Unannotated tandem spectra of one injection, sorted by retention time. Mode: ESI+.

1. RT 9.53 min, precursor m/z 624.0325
DOMINANT (above 33% of base peak) at m/z 622.029.
INTERMEDIATE (8-33%) at m/z 540.005.
MINOR (below 8%) at m/z 393.969, 413.974, 415.973, 455.988, 475.991, 477.988, 558.016, 624.032.

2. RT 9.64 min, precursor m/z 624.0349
DOMINANT (above 33% of base peak) at m/z 622.029.
INTERMEDIATE (8-33%) at m/z 540.005.
MINOR (below 8%) at m/z 331.955, 393.969, 413.974, 415.971, 475.994, 477.989, 558.015, 624.032.

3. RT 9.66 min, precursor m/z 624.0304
DOMINANT (above 33% of base peak) at m/z 622.029.
INTERMEDIATE (8-33%) at m/z 540.005.
MINOR (below 8%) at m/z 331.954, 393.972, 415.974, 455.989, 475.995, 477.988, 558.013, 624.036.

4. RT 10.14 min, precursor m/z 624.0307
DOMINANT (above 33% of base peak) at m/z 622.029.
INTERMEDIATE (8-33%) at m/z 540.005.
MINOR (below 8%) at m/z 351.959, 393.972, 413.975, 455.986, 475.992, 477.988, 558.014, 624.036.

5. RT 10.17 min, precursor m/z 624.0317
DOMINANT (above 33% of base peak) at m/z 622.030.
INTERMEDIATE (8-33%) at m/z 540.003.
MINOR (below 8%) at m/z 393.969, 415.975, 455.987, 475.992, 477.989, 541.001, 558.015, 624.035.

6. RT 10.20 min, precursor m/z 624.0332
DOMINANT (above 33% of base peak) at m/z 622.029.
INTERMEDIATE (8-33%) at m/z 540.005.
MINOR (below 8%) at m/z 331.954, 393.969, 415.974, 455.987, 475.996, 477.989, 558.014, 624.029.

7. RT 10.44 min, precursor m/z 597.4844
DOMINANT (above 33% of base peak) at m/z 597.480.
INTERMEDIATE (8-33%) at m/z 109.038, 210.024, 301.216, 310.188, 327.164, 336.180, 348.812, 385.077, 522.712.

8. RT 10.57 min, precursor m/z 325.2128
DOMINANT (above 33% of base peak) at m/z 149.023, 325.212.
INTERMEDIATE (8-33%) at m/z 158.962, 196.976, 198.964, 211.883, 233.889, 238.988, 262.909, 323.204.

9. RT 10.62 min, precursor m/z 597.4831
DOMINANT (above 33% of base peak) at m/z 597.482.
INTERMEDIATE (8-33%) at m/z 301.138, 301.214, 319.256, 321.238, 327.228, 595.380.
MINOR (below 8%) at m/z 195.064, 595.453, 595.963.

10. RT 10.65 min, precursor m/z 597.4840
DOMINANT (above 33% of base peak) at m/z 597.483.
INTERMEDIATE (8-33%) at m/z 301.142, 301.211, 321.241.
MINOR (below 8%) at m/z 153.161, 209.190, 265.252, 302.216, 319.261, 595.385.

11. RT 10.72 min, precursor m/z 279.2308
DOMINANT (above 33% of base peak) at m/z 149.023.
INTERMEDIATE (8-33%) at m/z 121.028, 150.024.
MINOR (below 8%) at m/z 105.071, 110.100, 151.029, 218.220, 222.107, 234.145, 241.023.

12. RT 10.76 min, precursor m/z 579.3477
DOMINANT (above 33% of base peak) at m/z 579.348.
INTERMEDIATE (8-33%) at m/z 109.101, 111.116, 121.101, 149.130, 248.250, 262.233, 280.236, 298.283, 576.508.

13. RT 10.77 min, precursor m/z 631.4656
DOMINANT (above 33% of base peak) at m/z 327.230.
INTERMEDIATE (8-33%) at m/z 325.214, 328.236, 329.240.
MINOR (below 8%) at m/z 229.159, 265.254, 321.237, 330.233, 628.548, 629.513.

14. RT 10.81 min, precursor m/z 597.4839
DOMINANT (above 33% of base peak) at m/z 597.484.
INTERMEDIATE (8-33%) at m/z 301.212, 319.257.
MINOR (below 8%) at m/z 302.217, 317.239, 320.260, 321.251, 551.347, 595.300, 595.393.

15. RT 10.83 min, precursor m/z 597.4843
DOMINANT (above 33% of base peak) at m/z 597.484.
INTERMEDIATE (8-33%) at m/z 301.213.
MINOR (below 8%) at m/z 292.336, 301.120, 302.219, 317.247, 319.260, 320.260, 321.240, 396.230.

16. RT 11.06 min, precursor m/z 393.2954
DOMINANT (above 33% of base peak) at m/z 149.024.
INTERMEDIATE (8-33%) at m/z 155.035, 158.991, 174.989, 181.052, 184.985, 185.014, 189.006, 198.995, 331.179.

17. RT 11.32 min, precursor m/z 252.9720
DOMINANT (above 33% of base peak) at m/z 115.964.
INTERMEDIATE (8-33%) at m/z 117.959, 118.965, 119.959, 128.928, 133.974, 157.105, 174.988, 200.873, 225.899.

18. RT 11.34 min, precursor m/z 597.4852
DOMINANT (above 33% of base peak) at m/z 597.488.
INTERMEDIATE (8-33%) at m/z 209.063, 233.907, 292.792, 301.216, 319.266, 356.918, 369.189, 446.666, 488.789.

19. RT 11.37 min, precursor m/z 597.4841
DOMINANT (above 33% of base peak) at m/z 597.482.
INTERMEDIATE (8-33%) at m/z 190.091, 301.146, 301.212, 302.200, 319.261, 436.968, 459.063, 466.671, 595.378.

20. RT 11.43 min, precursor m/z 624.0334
DOMINANT (above 33% of base peak) at m/z 622.029.
INTERMEDIATE (8-33%) at m/z 477.989, 540.004.
MINOR (below 8%) at m/z 289.942, 393.970, 413.978, 455.988, 475.994, 558.016, 624.032.

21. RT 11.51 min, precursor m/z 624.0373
DOMINANT (above 33% of base peak) at m/z 622.030.
INTERMEDIATE (8-33%) at m/z 540.008.
MINOR (below 8%) at m/z 413.974, 415.968, 455.984, 475.995, 477.988, 541.012, 558.015, 624.029.

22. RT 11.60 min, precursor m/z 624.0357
DOMINANT (above 33% of base peak) at m/z 622.030.
INTERMEDIATE (8-33%) at m/z 540.006.
MINOR (below 8%) at m/z 331.954, 393.970, 415.968, 455.985, 475.995, 477.988, 558.016, 624.032.

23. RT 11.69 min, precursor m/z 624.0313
DOMINANT (above 33% of base peak) at m/z 622.029.
INTERMEDIATE (8-33%) at m/z 540.005.
MINOR (below 8%) at m/z 331.954, 393.971, 415.970, 455.988, 475.992, 477.988, 558.015, 624.028.

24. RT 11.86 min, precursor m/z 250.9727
DOMINANT (above 33% of base peak) at m/z 115.959, 133.968.
INTERMEDIATE (8-33%) at m/z 97.991, 99.989, 113.963, 114.961, 117.069, 136.008, 143.984, 165.041.

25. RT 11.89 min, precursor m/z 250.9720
DOMINANT (above 33% of base peak) at m/z 115.959.
INTERMEDIATE (8-33%) at m/z 97.991, 113.965, 114.965, 117.959, 133.969, 165.120, 181.971, 199.888, 235.046.

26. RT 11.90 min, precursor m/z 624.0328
DOMINANT (above 33% of base peak) at m/z 622.029.
INTERMEDIATE (8-33%) at m/z 540.004.
MINOR (below 8%) at m/z 331.953, 393.971, 413.978, 455.985, 475.994, 477.989, 541.009, 558.016.

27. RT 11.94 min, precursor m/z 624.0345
DOMINANT (above 33% of base peak) at m/z 622.028.
INTERMEDIATE (8-33%) at m/z 540.007.
MINOR (below 8%) at m/z 331.953, 393.970, 415.972, 455.987, 475.991, 477.990, 558.016, 624.032.

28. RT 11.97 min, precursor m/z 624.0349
DOMINANT (above 33% of base peak) at m/z 622.028.
INTERMEDIATE (8-33%) at m/z 540.005.
MINOR (below 8%) at m/z 331.954, 393.970, 413.979, 455.987, 475.992, 477.988, 558.014, 624.034.

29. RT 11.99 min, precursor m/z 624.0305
DOMINANT (above 33% of base peak) at m/z 622.029.
INTERMEDIATE (8-33%) at m/z 540.006.
MINOR (below 8%) at m/z 331.953, 393.969, 413.975, 455.985, 477.988, 541.010, 558.017, 624.035.

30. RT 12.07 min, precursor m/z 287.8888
DOMINANT (above 33% of base peak) at m/z 172.861, 174.899, 190.872, 200.868, 208.880, 226.896.
INTERMEDIATE (8-33%) at m/z 157.897, 162.877, 192.910, 254.879.

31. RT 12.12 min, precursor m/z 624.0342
DOMINANT (above 33% of base peak) at m/z 622.029.
INTERMEDIATE (8-33%) at m/z 540.005.
MINOR (below 8%) at m/z 393.971, 413.978, 415.972, 455.990, 475.992, 477.988, 558.016, 624.033.

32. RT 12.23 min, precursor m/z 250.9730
DOMINANT (above 33% of base peak) at m/z 115.959, 133.969.
INTERMEDIATE (8-33%) at m/z 99.987, 113.964, 152.945, 203.936.
MINOR (below 8%) at m/z 112.902, 116.961, 167.917, 212.952.

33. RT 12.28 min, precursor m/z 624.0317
DOMINANT (above 33% of base peak) at m/z 622.030.
INTERMEDIATE (8-33%) at m/z 540.006.
MINOR (below 8%) at m/z 393.968, 413.975, 415.971, 455.987, 475.991, 477.990, 558.015, 624.034.

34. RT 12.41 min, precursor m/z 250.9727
DOMINANT (above 33% of base peak) at m/z 115.960, 133.969.
INTERMEDIATE (8-33%) at m/z 113.962, 116.959, 137.962, 149.906, 185.927, 188.968, 208.942, 211.926.

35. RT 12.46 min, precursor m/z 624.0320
DOMINANT (above 33% of base peak) at m/z 622.029.
INTERMEDIATE (8-33%) at m/z 540.005.
MINOR (below 8%) at m/z 331.954, 393.970, 413.977, 415.969, 455.987, 475.993, 477.988, 558.018.

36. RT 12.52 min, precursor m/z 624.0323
DOMINANT (above 33% of base peak) at m/z 622.029.
INTERMEDIATE (8-33%) at m/z 540.005.
MINOR (below 8%) at m/z 393.968, 455.987, 475.989, 477.989, 541.012, 558.015, 624.032.

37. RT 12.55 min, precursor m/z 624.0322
DOMINANT (above 33% of base peak) at m/z 622.028.
INTERMEDIATE (8-33%) at m/z 540.006.
MINOR (below 8%) at m/z 331.956, 393.970, 413.975, 415.970, 455.984, 475.994, 477.989, 558.015.

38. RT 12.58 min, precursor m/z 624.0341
DOMINANT (above 33% of base peak) at m/z 622.029.
INTERMEDIATE (8-33%) at m/z 540.005.
MINOR (below 8%) at m/z 393.969, 413.976, 415.972, 455.986, 475.993, 477.990, 558.016, 624.033.

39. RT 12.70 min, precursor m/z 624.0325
DOMINANT (above 33% of base peak) at m/z 622.029.
INTERMEDIATE (8-33%) at m/z 540.005.
MINOR (below 8%) at m/z 331.954, 393.970, 413.976, 455.986, 475.994, 477.988, 558.014, 624.033.

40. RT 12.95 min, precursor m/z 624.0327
DOMINANT (above 33% of base peak) at m/z 622.029.
INTERMEDIATE (8-33%) at m/z 540.005.
MINOR (below 8%) at m/z 331.953, 351.959, 393.969, 455.988, 475.992, 477.989, 558.018, 624.034.

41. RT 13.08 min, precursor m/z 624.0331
DOMINANT (above 33% of base peak) at m/z 622.029.
INTERMEDIATE (8-33%) at m/z 477.988, 540.004.
MINOR (below 8%) at m/z 393.970, 413.976, 455.987, 475.992, 541.008, 558.017, 624.034.

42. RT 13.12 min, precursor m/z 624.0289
DOMINANT (above 33% of base peak) at m/z 622.029.
INTERMEDIATE (8-33%) at m/z 540.005.
MINOR (below 8%) at m/z 393.969, 415.973, 455.988, 475.994, 477.987, 541.011, 558.017, 624.034.

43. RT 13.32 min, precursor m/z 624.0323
DOMINANT (above 33% of base peak) at m/z 622.029.
INTERMEDIATE (8-33%) at m/z 477.988, 540.006.
MINOR (below 8%) at m/z 393.970, 413.972, 455.989, 475.993, 541.007, 558.016, 624.034.

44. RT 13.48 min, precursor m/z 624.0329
DOMINANT (above 33% of base peak) at m/z 622.030.
INTERMEDIATE (8-33%) at m/z 540.007.
MINOR (below 8%) at m/z 331.952, 393.970, 415.977, 455.988, 475.994, 477.990, 558.017, 624.032.

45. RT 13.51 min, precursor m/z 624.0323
DOMINANT (above 33% of base peak) at m/z 622.029.
INTERMEDIATE (8-33%) at m/z 540.004.
MINOR (below 8%) at m/z 393.971, 413.979, 415.975, 455.990, 475.998, 477.989, 558.016, 624.029.

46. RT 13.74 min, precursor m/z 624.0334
DOMINANT (above 33% of base peak) at m/z 622.030.
INTERMEDIATE (8-33%) at m/z 540.004.
MINOR (below 8%) at m/z 393.971, 415.974, 455.988, 475.995, 477.989, 541.011, 558.014, 624.032.

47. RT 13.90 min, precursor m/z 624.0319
DOMINANT (above 33% of base peak) at m/z 622.029.
INTERMEDIATE (8-33%) at m/z 477.991, 540.005.
MINOR (below 8%) at m/z 393.971, 415.972, 455.988, 475.993, 541.009, 558.014, 624.034.

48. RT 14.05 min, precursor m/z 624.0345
DOMINANT (above 33% of base peak) at m/z 622.028.
INTERMEDIATE (8-33%) at m/z 540.005.
MINOR (below 8%) at m/z 331.953, 393.966, 413.977, 415.972, 475.992, 477.988, 558.017, 624.030.

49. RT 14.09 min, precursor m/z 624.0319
DOMINANT (above 33% of base peak) at m/z 622.029.
INTERMEDIATE (8-33%) at m/z 540.005.
MINOR (below 8%) at m/z 393.969, 413.975, 415.972, 455.991, 475.993, 477.990, 558.014, 624.033.

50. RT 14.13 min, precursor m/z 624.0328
DOMINANT (above 33% of base peak) at m/z 622.029.
INTERMEDIATE (8-33%) at m/z 477.989, 540.006.
MINOR (below 8%) at m/z 331.952, 393.971, 413.977, 455.987, 475.993, 558.015, 624.036.

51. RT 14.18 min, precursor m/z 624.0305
DOMINANT (above 33% of base peak) at m/z 622.029.
INTERMEDIATE (8-33%) at m/z 540.005.
MINOR (below 8%) at m/z 351.959, 393.970, 413.978, 415.969, 455.986, 475.995, 477.989, 558.013.

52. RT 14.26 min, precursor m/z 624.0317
DOMINANT (above 33% of base peak) at m/z 622.029.
INTERMEDIATE (8-33%) at m/z 540.006.
MINOR (below 8%) at m/z 331.955, 393.971, 413.976, 415.971, 455.989, 475.992, 477.986, 558.014.

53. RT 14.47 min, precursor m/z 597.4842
DOMINANT (above 33% of base peak) at m/z 597.484.
INTERMEDIATE (8-33%) at m/z 214.979, 225.894, 301.212, 315.195, 317.138, 323.243, 343.221, 517.129, 595.357.

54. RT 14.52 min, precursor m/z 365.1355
DOMINANT (above 33% of base peak) at m/z 365.132.
INTERMEDIATE (8-33%) at m/z 113.860, 117.954, 130.999, 164.842, 164.931, 167.011, 250.116, 325.217, 327.224.

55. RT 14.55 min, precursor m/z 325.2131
DOMINANT (above 33% of base peak) at m/z 325.210.
INTERMEDIATE (8-33%) at m/z 95.086, 143.093, 149.023, 210.877, 220.869, 236.120, 243.885, 244.890, 323.190.

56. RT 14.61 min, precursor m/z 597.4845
DOMINANT (above 33% of base peak) at m/z 301.139, 595.380, 597.486.
INTERMEDIATE (8-33%) at m/z 301.216, 319.223, 319.258, 321.239, 327.230.
MINOR (below 8%) at m/z 317.204, 425.161.

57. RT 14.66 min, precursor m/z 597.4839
DOMINANT (above 33% of base peak) at m/z 597.483.
INTERMEDIATE (8-33%) at m/z 301.141, 301.213, 321.244, 327.228, 595.379.
MINOR (below 8%) at m/z 283.260, 302.222, 322.245, 328.234.

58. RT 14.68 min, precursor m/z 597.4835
DOMINANT (above 33% of base peak) at m/z 597.484.
INTERMEDIATE (8-33%) at m/z 301.142, 301.215, 319.259, 321.242, 322.240, 327.230.
MINOR (below 8%) at m/z 302.234, 317.250, 595.376.

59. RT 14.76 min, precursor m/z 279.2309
DOMINANT (above 33% of base peak) at m/z 149.022.
INTERMEDIATE (8-33%) at m/z 93.033, 121.028, 150.024.
MINOR (below 8%) at m/z 95.090, 122.111, 133.102, 207.823, 238.236, 264.148.

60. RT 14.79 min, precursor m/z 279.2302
DOMINANT (above 33% of base peak) at m/z 149.024.
INTERMEDIATE (8-33%) at m/z 105.065, 121.030, 139.080.
MINOR (below 8%) at m/z 93.031, 109.100, 111.120, 125.128, 223.108, 237.126.

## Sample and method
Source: Homo sapiens
MS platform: maXis
Study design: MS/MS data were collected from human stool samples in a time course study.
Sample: method: maXis instrument, MS/MS; material: stool
Title: Human Stool Study from Human Stool
Keywords: Human, Time Course, Stool
MassIVE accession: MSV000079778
